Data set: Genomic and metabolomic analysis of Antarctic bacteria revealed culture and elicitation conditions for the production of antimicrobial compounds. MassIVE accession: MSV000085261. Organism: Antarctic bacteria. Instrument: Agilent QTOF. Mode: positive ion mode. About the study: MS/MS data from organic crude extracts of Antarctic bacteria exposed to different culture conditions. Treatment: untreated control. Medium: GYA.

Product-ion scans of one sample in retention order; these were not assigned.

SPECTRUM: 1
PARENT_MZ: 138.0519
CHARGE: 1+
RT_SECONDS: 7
[138.055,100] | [125.016,5] | [96.077,36] | [95.071,7] | [94.066,30] | [93.053,6]
[92.049,54] | [81.939,28] | [78.033,14] | [72.937,7] | [67.053,5] | [55.934,7]
[53.036,6] | [52.998,10]

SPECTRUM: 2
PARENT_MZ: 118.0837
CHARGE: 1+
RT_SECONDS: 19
[118.086,100] | [104.964,3] | [94.040,5] | [91.928,2] | [90.982,9] | [90.903,5]
[79.056,2] | [67.032,6] | [59.072,19]

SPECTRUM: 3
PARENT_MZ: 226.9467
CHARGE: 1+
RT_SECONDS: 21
[211.016,40] | [210.915,50] | [209.181,22] | [209.106,26] | [208.956,23] | [186.049,30]
[169.972,46] | [152.004,53] | [145.001,46] | [118.074,27] | [110.082,26] | [109.080,62]
[96.080,38] | [90.980,100]

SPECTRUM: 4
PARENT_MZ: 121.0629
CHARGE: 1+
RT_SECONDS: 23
[94.052,9] | [91.041,9] | [81.030,17] | [80.036,9] | [78.026,10] | [77.027,93]
[68.036,9] | [67.041,9] | [66.039,13] | [65.026,39] | [63.011,7] | [53.027,12]
[52.005,8] | [51.012,100]

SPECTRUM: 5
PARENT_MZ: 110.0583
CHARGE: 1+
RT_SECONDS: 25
[94.015,66] | [81.043,30] | [76.004,9] | [67.030,100] | [67.005,15] | [66.022,19]
[64.005,14] | [63.008,25] | [57.922,12] | [55.922,21] | [55.015,23] | [54.024,32]
[53.027,72] | [51.009,13]

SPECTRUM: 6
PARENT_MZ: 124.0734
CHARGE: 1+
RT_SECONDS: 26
[109.057,12] | [108.031,18] | [81.042,18] | [80.036,100] | [77.024,21] | [70.928,12]
[69.038,12] | [68.037,21] | [65.026,14] | [57.922,11] | [55.041,11] | [54.022,45]
[53.938,10] | [53.027,27]

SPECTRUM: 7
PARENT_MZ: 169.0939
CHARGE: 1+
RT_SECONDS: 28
[142.088,15] | [141.956,12] | [141.085,7] | [137.099,10] | [125.986,16] | [122.042,8]
[116.029,6] | [115.977,13] | [107.035,18] | [98.009,9] | [96.067,17] | [72.033,12]
[70.052,100] | [68.040,6]

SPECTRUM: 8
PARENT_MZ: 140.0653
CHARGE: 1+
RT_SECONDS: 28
[98.908,4] | [97.067,13] | [97.026,4] | [96.940,3] | [96.064,100] | [85.939,3]
[83.915,4] | [81.019,3] | [80.049,3] | [74.081,3] | [71.058,11] | [70.051,12]
[68.971,5] | [52.988,7]

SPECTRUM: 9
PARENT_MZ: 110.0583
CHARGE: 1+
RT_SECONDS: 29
[96.066,16] | [96.054,28] | [83.045,17] | [82.051,61] | [81.946,24] | [81.922,36]
[80.041,17] | [67.031,42] | [65.027,58] | [56.924,25] | [56.036,25] | [55.922,57]
[54.021,100] | [53.027,30]

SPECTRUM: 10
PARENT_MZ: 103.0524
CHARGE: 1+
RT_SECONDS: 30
[77.025,18] | [74.001,3] | [52.014,7] | [51.012,100] | [50.004,17]

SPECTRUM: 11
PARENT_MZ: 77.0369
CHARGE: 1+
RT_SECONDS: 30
[53.027,37] | [52.018,25] | [51.011,100] | [50.002,6]

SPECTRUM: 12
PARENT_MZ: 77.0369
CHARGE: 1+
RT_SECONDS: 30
[68.985,23] | [53.028,30] | [52.375,4] | [52.019,7] | [51.013,100] | [50.978,28]
[50.003,9]

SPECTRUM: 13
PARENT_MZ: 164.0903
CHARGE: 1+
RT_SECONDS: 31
[121.036,39] | [120.032,100] | [119.020,48] | [108.030,48] | [103.042,41] | [95.048,39]
[94.025,41] | [93.017,37] | [92.034,31] | [92.010,33] | [77.025,51] | [67.029,31]
[66.010,80] | [53.027,73]

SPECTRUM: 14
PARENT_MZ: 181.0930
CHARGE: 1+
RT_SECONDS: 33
[125.063,8] | [110.063,9] | [109.060,6] | [98.045,9] | [96.064,8] | [94.058,7]
[93.058,7] | [91.039,7] | [82.052,10] | [79.038,10] | [77.025,34] | [70.052,100]
[56.035,22] | [55.042,9]

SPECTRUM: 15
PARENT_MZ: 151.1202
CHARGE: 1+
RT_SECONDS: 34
[136.998,30] | [127.076,71] | [124.082,54] | [122.042,83] | [120.046,70] | [111.076,28]
[111.047,25] | [110.047,85] | [109.060,100] | [109.036,57] | [107.044,98] | [96.944,73]
[94.999,81] | [53.025,29]

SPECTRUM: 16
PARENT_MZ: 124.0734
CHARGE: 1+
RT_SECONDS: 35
[96.067,6] | [94.052,10] | [83.990,26] | [82.043,46] | [81.029,16] | [80.036,100]
[77.023,7] | [70.982,40] | [70.049,17] | [69.020,14] | [68.002,15] | [55.921,29]
[55.041,12] | [51.015,11]

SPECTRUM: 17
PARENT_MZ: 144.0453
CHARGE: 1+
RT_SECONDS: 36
[117.043,31] | [113.015,26] | [112.007,37] | [91.041,44] | [90.033,33] | [89.024,24]
[84.999,15] | [80.036,19] | [77.025,14] | [76.006,18] | [71.989,14] | [70.982,32]
[65.026,100] | [63.011,14]

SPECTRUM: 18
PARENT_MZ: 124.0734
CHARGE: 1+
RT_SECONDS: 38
[94.053,8] | [81.045,12] | [80.036,100] | [77.026,22] | [74.002,7] | [70.983,6]
[70.051,6] | [67.041,13] | [65.996,8] | [65.026,6] | [54.022,15] | [53.028,31]
[52.021,8] | [51.013,13]

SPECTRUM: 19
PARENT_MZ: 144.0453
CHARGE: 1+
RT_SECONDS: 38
[128.034,12] | [126.021,16] | [118.051,32] | [117.043,31] | [113.015,38] | [112.007,7]
[101.023,6] | [94.015,7] | [91.041,100] | [90.034,6] | [90.019,7] | [84.999,5]
[65.026,8] | [59.063,5]

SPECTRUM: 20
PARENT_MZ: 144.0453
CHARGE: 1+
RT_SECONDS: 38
[117.043,42] | [113.015,12] | [112.008,25] | [102.017,12] | [101.027,19] | [94.014,12]
[92.043,11] | [91.042,90] | [90.033,24] | [89.025,32] | [84.998,11] | [76.005,26]
[75.011,29] | [65.026,100]

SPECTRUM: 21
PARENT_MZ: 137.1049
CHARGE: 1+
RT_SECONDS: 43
[110.066,13] | [109.063,62] | [108.053,12] | [97.055,12] | [96.055,42] | [95.049,100]
[92.040,24] | [82.042,13] | [81.047,19] | [81.035,35] | [77.029,30] | [69.048,24]
[56.043,17] | [54.024,61]

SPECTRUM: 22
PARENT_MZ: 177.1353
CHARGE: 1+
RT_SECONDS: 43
[159.086,16] | [151.958,26] | [151.089,16] | [150.904,16] | [150.072,14] | [149.094,23]
[133.051,31] | [122.944,19] | [120.067,16] | [108.066,84] | [84.070,100] | [82.052,13]
[70.053,27] | [67.042,17]

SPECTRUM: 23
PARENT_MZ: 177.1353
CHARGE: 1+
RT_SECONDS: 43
[160.098,23] | [150.084,10] | [136.038,14] | [125.062,9] | [108.069,41] | [106.051,10]
[92.049,8] | [84.070,100] | [83.056,10] | [82.054,23] | [80.038,23] | [79.047,13]
[72.923,8] | [58.051,13]

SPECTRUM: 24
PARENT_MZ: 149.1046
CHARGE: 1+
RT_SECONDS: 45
[133.057,53] | [122.064,28] | [121.058,100] | [109.060,40] | [107.053,26] | [107.042,35]
[94.049,76] | [93.040,49] | [92.033,70] | [80.033,84] | [77.024,67] | [67.038,29]
[67.025,34] | [65.023,42]

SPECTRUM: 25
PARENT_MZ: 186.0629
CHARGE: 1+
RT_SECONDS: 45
[171.032,22] | [170.043,62] | [160.059,100] | [158.052,42] | [157.045,70] | [139.933,32]
[132.035,25] | [131.052,24] | [131.039,26] | [122.005,92] | [115.105,39] | [105.050,24]
[86.080,58] | [52.015,32]

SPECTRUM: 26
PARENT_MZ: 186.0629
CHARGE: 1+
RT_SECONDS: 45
[170.046,22] | [160.076,16] | [160.056,33] | [158.053,100] | [157.045,87] | [133.040,21]
[122.007,23] | [121.060,19] | [119.037,19] | [117.052,18] | [117.040,20] | [94.012,22]
[74.045,45] | [58.053,24]

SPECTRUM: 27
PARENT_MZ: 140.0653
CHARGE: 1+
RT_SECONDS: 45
[115.037,5] | [113.089,30] | [99.009,9] | [96.062,100] | [96.030,5] | [94.045,7]
[86.083,12] | [85.065,12] | [85.023,26] | [84.066,16] | [81.040,8] | [80.983,5]
[74.079,7] | [52.984,5]

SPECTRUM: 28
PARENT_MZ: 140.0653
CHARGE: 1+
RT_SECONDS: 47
[127.033,6] | [113.086,15] | [110.932,5] | [99.038,4] | [97.060,6] | [96.941,5]
[96.058,100] | [86.079,7] | [85.022,7] | [83.042,5] | [81.024,5] | [73.021,16]
[69.053,5] | [54.019,5]

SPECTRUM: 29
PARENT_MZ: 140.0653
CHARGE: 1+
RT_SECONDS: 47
[109.058,83] | [98.053,55] | [97.050,77] | [97.018,33] | [91.035,39] | [90.013,36]
[82.028,100] | [76.011,40] | [58.009,36] | [56.035,46] | [55.919,37] | [55.040,59]
[54.999,51] | [54.015,43]

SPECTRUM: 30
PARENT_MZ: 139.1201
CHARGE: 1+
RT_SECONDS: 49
[109.056,46] | [107.038,20] | [96.048,72] | [95.041,64] | [93.022,18] | [81.026,100]
[68.029,20] | [66.018,28] | [58.046,33] | [56.034,39] | [55.036,24] | [55.023,19]
[54.018,36] | [53.021,39]

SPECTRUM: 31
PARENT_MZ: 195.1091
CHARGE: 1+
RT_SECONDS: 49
[170.021,8] | [169.969,16] | [169.109,33] | [167.064,7] | [167.001,12] | [141.080,19]
[118.021,7] | [111.053,7] | [98.040,26] | [95.038,8] | [86.077,30] | [84.025,25]
[71.048,9] | [70.046,100]

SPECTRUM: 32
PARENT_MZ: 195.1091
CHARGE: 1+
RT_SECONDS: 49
[154.043,10] | [111.038,5] | [98.998,6] | [98.041,58] | [97.043,7] | [89.018,9]
[84.025,22] | [71.049,13] | [70.047,100] | [69.052,11] | [68.032,6] | [56.032,10]
[54.020,7] | [53.021,7]

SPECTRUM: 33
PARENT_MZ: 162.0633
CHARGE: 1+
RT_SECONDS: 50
[149.974,17] | [147.067,11] | [145.047,9] | [144.035,8] | [137.050,7] | [134.072,6]
[133.044,7] | [121.038,10] | [120.037,100] | [118.015,6] | [117.897,10] | [105.051,9]
[93.049,6] | [70.046,12]

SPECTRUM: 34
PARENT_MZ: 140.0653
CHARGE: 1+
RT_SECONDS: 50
[126.007,10] | [113.085,8] | [113.054,7] | [97.059,11] | [96.059,100] | [86.041,10]
[85.020,20] | [82.978,8] | [81.039,11] | [80.977,8] | [73.020,8] | [71.040,9]
[56.032,8] | [52.983,7]

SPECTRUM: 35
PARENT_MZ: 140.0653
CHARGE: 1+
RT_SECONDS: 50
[125.002,32] | [118.017,92] | [117.025,28] | [112.072,22] | [112.056,26] | [106.991,28]
[98.075,34] | [96.058,100] | [83.034,37] | [72.917,30] | [71.051,24] | [69.015,57]
[55.001,33] | [52.983,91]

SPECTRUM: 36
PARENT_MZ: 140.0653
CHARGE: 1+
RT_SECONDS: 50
[115.036,28] | [112.090,26] | [103.019,26] | [101.018,47] | [96.044,29] | [91.010,50]
[90.027,56] | [90.013,24] | [72.917,32] | [67.003,23] | [64.002,66] | [58.046,26]
[55.039,26] | [55.001,100]

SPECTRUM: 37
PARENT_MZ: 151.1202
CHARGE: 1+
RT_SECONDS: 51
[149.082,37] | [135.072,39] | [125.038,50] | [124.081,48] | [122.040,43] | [110.038,60]
[108.062,54] | [96.061,100] | [94.990,60] | [84.026,31] | [82.046,41] | [67.980,39]
[67.023,34] | [57.051,31]

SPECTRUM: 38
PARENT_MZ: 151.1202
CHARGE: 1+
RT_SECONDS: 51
[134.038,77] | [124.075,71] | [110.076,73] | [109.057,77] | [106.045,51] | [95.040,50]
[94.051,48] | [93.051,51] | [82.046,100] | [79.034,50] | [70.049,65] | [68.040,57]
[55.038,54] | [53.023,48]

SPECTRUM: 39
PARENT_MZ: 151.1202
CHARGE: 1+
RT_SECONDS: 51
[123.070,51] | [123.043,32] | [110.076,45] | [109.057,77] | [107.038,26] | [95.041,64]
[94.047,44] | [82.046,100] | [68.031,41] | [67.024,53] | [55.037,70] | [55.001,38]
[54.018,28] | [53.022,94]

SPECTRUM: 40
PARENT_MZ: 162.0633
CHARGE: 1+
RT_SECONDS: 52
[148.084,17] | [144.045,37] | [136.066,21] | [135.017,18] | [134.043,14] | [128.024,8]
[121.065,10] | [121.044,18] | [120.048,100] | [119.062,7] | [118.060,13] | [115.044,9]
[114.907,34] | [93.037,12]

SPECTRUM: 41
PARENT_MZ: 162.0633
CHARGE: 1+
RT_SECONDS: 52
[144.049,9] | [135.082,3] | [121.048,13] | [120.044,100] | [117.056,4] | [105.056,3]
[93.039,4] | [85.015,5] | [79.041,5] | [66.023,5]

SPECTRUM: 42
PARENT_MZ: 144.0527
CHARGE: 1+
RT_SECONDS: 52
[142.051,21] | [133.043,25] | [131.055,41] | [121.052,53] | [119.043,41] | [118.060,60]
[118.030,26] | [117.039,68] | [115.040,22] | [113.023,45] | [103.040,37] | [90.893,30]
[87.034,100] | [77.028,25]

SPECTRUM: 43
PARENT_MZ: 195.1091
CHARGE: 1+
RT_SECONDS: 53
[177.090,13] | [170.118,10] | [169.118,22] | [152.091,6] | [151.028,7] | [142.095,6]
[141.088,28] | [141.046,7] | [113.017,13] | [98.046,15] | [86.082,7] | [84.947,7]
[84.031,10] | [70.053,100]

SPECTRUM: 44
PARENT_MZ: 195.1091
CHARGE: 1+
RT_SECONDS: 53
[169.119,40] | [141.086,19] | [137.093,9] | [124.099,12] | [113.094,24] | [101.057,21]
[98.047,86] | [96.067,11] | [86.083,8] | [84.035,14] | [72.069,25] | [70.053,100]
[69.058,8] | [58.053,9]

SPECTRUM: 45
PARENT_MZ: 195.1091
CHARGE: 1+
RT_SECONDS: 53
[115.038,8] | [110.079,7] | [98.046,48] | [95.045,8] | [86.083,10] | [85.072,10]
[85.027,6] | [84.066,11] | [73.024,9] | [72.070,12] | [71.053,14] | [70.053,100]
[56.039,10] | [55.043,12]

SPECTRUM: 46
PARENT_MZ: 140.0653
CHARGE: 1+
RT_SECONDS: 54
[115.042,7] | [113.095,12] | [98.997,6] | [98.042,4] | [97.068,13] | [96.065,100]
[96.031,5] | [94.053,4] | [85.026,4] | [82.048,5] | [64.017,7] | [59.049,6]
[57.057,5] | [52.989,5]

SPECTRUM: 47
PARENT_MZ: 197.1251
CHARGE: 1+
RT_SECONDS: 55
[180.078,15] | [171.069,8] | [171.044,16] | [170.123,9] | [169.116,56] | [167.071,9]
[165.062,11] | [156.984,8] | [141.127,8] | [141.083,12] | [72.068,25] | [71.059,10]
[70.053,100] | [58.053,8]

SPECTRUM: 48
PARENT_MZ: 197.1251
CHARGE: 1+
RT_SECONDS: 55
[183.073,9] | [171.070,7] | [170.119,10] | [169.118,22] | [154.057,30] | [141.123,9]
[127.071,11] | [124.095,18] | [100.062,24] | [94.996,8] | [93.045,9] | [84.029,16]
[72.067,34] | [70.052,100]

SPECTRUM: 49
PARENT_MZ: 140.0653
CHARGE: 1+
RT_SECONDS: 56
[125.099,5] | [125.058,6] | [124.097,9] | [123.038,4] | [98.026,5] | [96.064,100]
[85.021,6] | [81.041,10] | [80.982,15] | [74.081,6] | [70.053,8] | [53.027,6]
[52.989,19]

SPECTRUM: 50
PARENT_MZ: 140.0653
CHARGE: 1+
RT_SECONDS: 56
[115.039,12] | [112.939,4] | [98.038,9] | [97.064,13] | [96.065,100] | [96.033,5]
[82.050,11] | [81.040,31] | [80.044,5] | [74.082,11] | [72.998,6] | [70.051,9]
[68.001,9] | [52.987,13]

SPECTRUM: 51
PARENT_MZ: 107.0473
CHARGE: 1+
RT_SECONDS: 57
[82.050,5] | [77.025,42] | [68.964,7] | [67.028,13] | [66.019,8] | [65.025,28]
[63.012,20] | [62.003,7] | [55.047,7] | [55.006,10] | [53.027,26] | [52.014,22]
[51.012,100] | [50.003,17]

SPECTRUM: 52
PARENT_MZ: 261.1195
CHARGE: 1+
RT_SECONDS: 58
[245.083,5] | [234.112,7] | [233.117,13] | [206.017,5] | [198.038,7] | [155.065,16]
[154.065,11] | [137.062,17] | [136.063,65] | [122.048,5] | [107.036,19] | [98.049,8]
[71.058,12] | [70.055,100]

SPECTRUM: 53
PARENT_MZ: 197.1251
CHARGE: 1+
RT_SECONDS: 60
[180.086,12] | [170.125,11] | [169.121,100] | [155.070,9] | [154.059,8] | [141.126,28]
[140.033,7] | [128.070,8] | [124.101,9] | [100.063,12] | [98.049,8] | [72.071,57]
[70.055,94] | [68.049,8]

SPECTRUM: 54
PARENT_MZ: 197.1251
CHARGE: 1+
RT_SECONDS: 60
[180.091,5] | [170.123,4] | [169.121,23] | [155.068,8] | [154.060,23] | [141.127,15]
[124.102,28] | [100.065,20] | [98.049,9] | [98.038,4] | [72.072,28] | [71.058,10]
[70.055,100] | [68.040,7]

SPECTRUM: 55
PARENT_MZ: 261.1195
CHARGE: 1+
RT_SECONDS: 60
[237.090,22] | [235.128,49] | [233.122,48] | [220.087,45] | [198.039,20] | [136.062,100]
[122.034,26] | [121.074,39] | [107.039,44] | [73.072,41] | [72.071,23] | [72.039,40]
[71.061,22] | [70.056,95]

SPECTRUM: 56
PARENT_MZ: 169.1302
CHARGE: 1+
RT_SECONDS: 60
[141.123,3] | [141.035,4] | [125.107,4] | [124.100,68] | [112.100,4] | [72.071,8]
[71.056,7] | [70.056,100] | [68.041,5] | [57.060,16]

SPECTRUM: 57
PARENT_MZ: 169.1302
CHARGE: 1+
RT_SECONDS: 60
[141.045,8] | [124.103,6] | [116.038,9] | [115.043,19] | [110.087,9] | [105.032,6]
[96.071,7] | [91.045,8] | [89.026,6] | [77.030,7] | [70.055,100] | [68.043,8]
[58.019,6] | [55.044,13]

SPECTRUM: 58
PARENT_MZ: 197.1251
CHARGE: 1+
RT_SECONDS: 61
[181.061,35] | [169.117,60] | [168.039,22] | [167.050,22] | [154.057,18] | [124.098,34]
[112.016,35] | [100.062,27] | [98.044,28] | [83.040,21] | [81.036,38] | [73.071,20]
[72.068,49] | [70.054,100]

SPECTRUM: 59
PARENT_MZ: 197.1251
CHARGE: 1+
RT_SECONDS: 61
[155.051,6] | [153.050,6] | [127.039,10] | [100.061,14] | [94.049,9] | [82.051,7]
[78.026,7] | [72.078,9] | [72.067,9] | [71.049,11] | [70.054,100] | [56.040,7]
[56.000,10] | [55.042,21]

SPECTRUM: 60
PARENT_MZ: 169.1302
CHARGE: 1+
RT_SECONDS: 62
[143.075,17] | [142.944,15] | [142.055,29] | [141.125,82] | [124.099,100] | [114.076,32]
[110.990,56] | [109.050,16] | [103.021,18] | [99.032,21] | [96.065,20] | [79.013,19]
[72.072,16] | [70.052,34]

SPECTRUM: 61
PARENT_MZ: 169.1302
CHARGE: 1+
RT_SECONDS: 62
[156.054,42] | [143.043,34] | [142.047,54] | [128.044,100] | [117.057,55] | [115.043,60]
[109.063,49] | [101.025,42] | [100.996,43] | [91.042,61] | [89.028,69] | [79.027,43]
[55.031,56] | [51.011,67]

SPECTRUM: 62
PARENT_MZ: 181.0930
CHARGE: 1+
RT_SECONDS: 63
[155.056,12] | [154.093,5] | [154.052,70] | [153.090,11] | [128.037,5] | [127.042,8]
[126.062,10] | [125.059,100] | [91.041,4] | [84.032,13] | [80.038,4] | [72.033,5]
[70.054,40] | [69.044,4]

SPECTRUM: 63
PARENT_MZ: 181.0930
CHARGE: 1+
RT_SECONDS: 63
[154.052,9] | [153.046,7] | [128.046,9] | [128.036,9] | [127.043,28] | [125.059,6]
[117.043,7] | [98.046,4] | [84.034,5] | [80.039,4] | [77.027,17] | [70.055,100]
[56.041,6] | [55.043,9]

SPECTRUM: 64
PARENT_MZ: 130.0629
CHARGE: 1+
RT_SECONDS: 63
[115.094,35] | [115.039,17] | [112.031,20] | [105.059,21] | [104.040,64] | [103.044,37]
[89.048,15] | [87.088,10] | [84.034,40] | [77.027,100] | [64.958,5] | [60.069,20]
[59.064,14] | [58.053,10]

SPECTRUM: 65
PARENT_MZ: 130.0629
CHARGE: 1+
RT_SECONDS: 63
[128.114,9] | [117.046,30] | [115.044,9] | [105.056,12] | [105.046,9] | [104.045,10]
[104.035,23] | [103.042,40] | [92.036,8] | [79.045,8] | [77.028,100] | [72.071,10]
[60.074,7] | [58.059,16]

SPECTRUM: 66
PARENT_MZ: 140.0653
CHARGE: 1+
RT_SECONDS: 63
[128.040,11] | [116.037,10] | [115.042,100] | [114.032,15] | [113.027,21] | [109.999,6]
[97.070,11] | [96.067,40] | [89.027,7] | [81.044,5] | [65.030,7] | [65.016,9]
[58.053,4] | [57.058,6]

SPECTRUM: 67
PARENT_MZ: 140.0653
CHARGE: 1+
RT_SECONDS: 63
[116.040,22] | [115.043,100] | [114.034,24] | [113.029,59] | [91.042,22] | [90.034,29]
[90.023,42] | [89.029,69] | [87.011,23] | [77.030,26] | [75.011,38] | [65.027,76]
[63.014,96] | [51.012,31]

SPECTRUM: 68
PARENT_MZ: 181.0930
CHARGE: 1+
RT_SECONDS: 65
[165.125,49] | [164.093,33] | [155.098,25] | [154.053,44] | [151.085,21] | [138.110,29]
[123.031,45] | [110.998,41] | [100.084,100] | [93.046,39] | [86.083,28] | [78.026,26]
[70.052,64] | [68.036,59]

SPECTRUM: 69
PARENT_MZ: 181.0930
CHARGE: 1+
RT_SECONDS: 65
[164.090,32] | [163.077,26] | [155.059,27] | [154.049,100] | [153.085,19] | [138.077,18]
[127.037,19] | [126.061,25] | [125.058,68] | [122.049,23] | [115.045,18] | [95.046,25]
[85.018,20] | [70.052,17]

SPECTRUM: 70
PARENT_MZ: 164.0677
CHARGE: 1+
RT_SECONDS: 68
[150.042,34] | [149.094,37] | [146.044,35] | [140.044,34] | [137.092,33] | [136.063,42]
[123.058,48] | [122.049,70] | [109.066,100] | [108.054,50] | [108.033,46] | [70.059,58]
[69.058,51] | [56.040,42]

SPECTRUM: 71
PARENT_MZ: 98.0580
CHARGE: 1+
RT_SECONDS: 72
[80.036,4] | [71.056,4] | [70.054,100] | [69.032,4] | [68.037,19] | [58.947,5]
[58.054,3] | [58.018,3] | [55.923,8] | [55.046,7] | [51.011,4]

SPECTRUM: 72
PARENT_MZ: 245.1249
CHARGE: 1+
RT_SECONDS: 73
[245.122,100] | [217.124,7] | [206.056,2] | [200.102,3] | [174.051,3] | [154.065,6]
[153.061,2] | [132.041,6] | [121.079,7] | [120.076,16] | [103.050,3] | [70.059,40]

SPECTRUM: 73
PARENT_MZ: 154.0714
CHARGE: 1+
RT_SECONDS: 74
[140.040,9] | [139.126,8] | [138.118,36] | [126.070,20] | [113.062,10] | [112.020,12]
[109.069,9] | [103.047,6] | [100.067,10] | [98.080,6] | [98.041,13] | [86.087,7]
[70.060,100] | [57.063,6]

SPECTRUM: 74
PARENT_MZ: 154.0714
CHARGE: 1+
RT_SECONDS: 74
[113.018,3] | [112.018,4] | [98.042,4] | [71.063,6] | [70.060,100] | [57.014,4]
[55.038,4]

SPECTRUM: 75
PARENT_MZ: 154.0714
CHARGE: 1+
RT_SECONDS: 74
[128.058,4] | [126.037,7] | [102.036,8] | [77.032,8] | [70.059,100] | [69.040,10]
[68.054,3] | [57.015,6]

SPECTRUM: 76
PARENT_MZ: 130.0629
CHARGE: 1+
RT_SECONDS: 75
[117.060,4] | [104.047,3] | [103.057,11] | [102.046,5] | [78.045,6] | [77.039,100]
[58.067,4] | [52.027,3] | [51.024,63]

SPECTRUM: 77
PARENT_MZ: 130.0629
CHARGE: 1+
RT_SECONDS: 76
[128.043,5] | [117.045,9] | [115.046,7] | [105.068,7] | [104.050,5] | [103.045,100]
[101.031,6] | [80.038,7] | [77.031,77] | [73.019,4] | [58.056,13]

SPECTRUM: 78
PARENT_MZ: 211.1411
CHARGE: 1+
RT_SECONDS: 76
[196.063,11] | [193.079,15] | [186.154,10] | [185.153,100] | [183.139,15] | [170.017,13]
[168.128,41] | [151.111,13] | [140.135,15] | [138.118,13] | [98.049,18] | [86.088,37]
[84.073,10] | [72.073,44]

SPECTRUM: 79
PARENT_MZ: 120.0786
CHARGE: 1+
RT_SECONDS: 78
[103.024,16] | [102.015,10] | [93.032,9] | [92.022,7] | [91.026,26] | [90.017,15]
[79.026,7] | [77.012,100] | [75.989,17] | [66.019,9] | [65.014,45] | [53.013,16]
[52.003,15] | [51.000,81]

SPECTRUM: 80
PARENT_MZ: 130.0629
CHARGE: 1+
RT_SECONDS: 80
[128.040,5] | [117.046,8] | [104.047,7] | [103.045,100] | [102.035,4] | [90.038,7]
[77.031,71] | [73.024,5] | [51.016,11]

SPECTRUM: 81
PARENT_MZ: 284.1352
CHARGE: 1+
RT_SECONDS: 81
[268.100,6] | [267.158,5] | [267.124,4] | [267.101,16] | [239.163,4] | [227.078,4]
[206.140,4] | [203.977,6] | [162.073,10] | [152.093,5] | [132.069,6] | [131.057,6]
[130.055,100] | [121.053,5]

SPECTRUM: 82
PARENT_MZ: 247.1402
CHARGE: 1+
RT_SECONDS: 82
[233.816,4] | [229.104,4] | [220.119,11] | [219.117,54] | [203.117,6] | [203.085,4]
[202.092,9] | [179.035,4] | [174.099,10] | [120.052,100] | [117.041,11] | [100.047,10]
[96.017,4] | [72.056,69]

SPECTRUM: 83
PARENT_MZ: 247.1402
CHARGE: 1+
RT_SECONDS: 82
[131.018,13] | [129.042,13] | [120.052,100] | [117.038,17] | [113.009,11] | [105.047,14]
[105.040,16] | [103.027,42] | [91.027,30] | [85.012,64] | [83.045,13] | [72.059,32]
[56.034,16] | [55.031,44]

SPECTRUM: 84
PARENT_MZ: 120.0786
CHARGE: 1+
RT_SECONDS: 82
[104.029,16] | [103.027,100] | [102.016,6] | [95.030,7] | [94.037,8] | [94.014,7]
[93.040,8] | [92.024,18] | [91.025,21] | [79.027,5] | [77.013,51] | [67.031,6]
[67.003,6] | [65.014,12]

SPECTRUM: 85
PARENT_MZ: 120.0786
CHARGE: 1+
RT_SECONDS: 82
[94.015,5] | [92.023,9] | [91.027,8] | [80.023,5] | [78.015,14] | [77.013,100]
[67.017,13] | [67.002,7] | [65.995,9] | [65.014,24] | [61.991,5] | [52.006,5]
[51.996,6] | [51.000,69]

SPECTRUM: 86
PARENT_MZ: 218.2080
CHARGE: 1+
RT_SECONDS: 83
[200.191,78] | [174.124,34] | [173.052,67] | [106.075,100] | [98.046,35] | [88.062,59]
[72.067,11]

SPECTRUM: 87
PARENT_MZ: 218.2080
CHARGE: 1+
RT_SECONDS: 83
[206.065,22] | [201.181,42] | [200.188,38] | [193.124,22] | [193.049,15] | [179.102,17]
[151.076,14] | [146.046,20] | [106.078,47] | [102.081,15] | [95.000,28] | [88.062,100]
[70.053,40] | [57.061,57]

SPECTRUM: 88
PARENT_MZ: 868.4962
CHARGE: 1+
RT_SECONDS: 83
[868.503,100] | [789.208,3] | [755.461,1] | [380.313,1] | [220.078,3] | [206.174,3]

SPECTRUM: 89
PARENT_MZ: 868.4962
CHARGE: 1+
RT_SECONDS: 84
[868.502,100] | [864.681,2] | [850.343,2] | [724.172,1] | [599.189,1] | [560.034,4]
[551.216,2] | [480.156,3] | [458.145,2] | [398.317,3] | [140.052,5] | [97.014,3]

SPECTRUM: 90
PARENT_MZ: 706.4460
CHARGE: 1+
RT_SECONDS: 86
[706.450,100]

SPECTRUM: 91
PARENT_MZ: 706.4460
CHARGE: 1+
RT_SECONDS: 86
[706.448,100] | [98.083,1]
